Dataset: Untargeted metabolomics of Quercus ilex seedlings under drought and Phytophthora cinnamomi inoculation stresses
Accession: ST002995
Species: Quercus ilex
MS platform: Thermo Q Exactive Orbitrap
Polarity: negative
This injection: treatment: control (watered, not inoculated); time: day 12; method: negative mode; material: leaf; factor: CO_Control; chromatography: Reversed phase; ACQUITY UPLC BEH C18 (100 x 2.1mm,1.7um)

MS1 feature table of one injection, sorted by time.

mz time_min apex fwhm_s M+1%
405.0283 0.92 2.3e6 3 18
341.9077 0.92 1.9e6 7 8
435.9578 0.92 1.5e6 3 14
259.0069 0.93 1.5e6 5 10
128.0352 0.93 3.8e6 6 -
84.9431 0.93 2.0e6 5 -
82.9460 0.94 3.0e6 4 -
130.9298 0.95 1.3e6 5 -
325.1137 0.95 1.0e6 6 -
128.0352 0.95 5.5e6 1 -
275.0383 0.95 1.2e6 3 -
143.0348 0.96 1.2e6 11 -
343.0667 0.96 3.8e6 3 16
251.0771 0.96 2.1e6 4 10
441.0441 0.96 7.9e5 3 -
78.9590 0.97 4.9e6 4 -
168.0665 0.97 4.5e6 3 9
133.0505 0.97 2.8e6 9 -
204.0875 0.97 1.3e6 3 -
128.0352 0.97 7.7e6 1 5
117.0192 0.98 9.6e6 1 -
160.0614 0.98 2.7e6 4 7
171.0298 0.98 1.1e6 4 -
331.0668 1.00 3.4e6 4 14
305.0664 1.01 4.4e6 8 17
403.0435 1.01 9.8e5 6 19
217.0351 1.01 1.6e6 5 -
209.0490 1.01 1.5e6 8 9
303.0507 1.01 8.9e5 6 18
337.0927 1.02 2.0e6 4 20
173.0817 1.02 1.8e6 6 10
330.1192 1.03 1.3e6 3 14
391.0306 1.03 1.2e6 5 40
221.0665 1.03 1.2e6 13 10
243.0620 1.04 2.9e6 3 12
289.0676 1.04 2.1e6 3 12
341.0387 1.04 1.4e6 4 8
130.0508 1.05 1.2e6 11 -
187.0247 1.06 5.1e6 7 8
96.9601 1.06 3.7e6 22 -
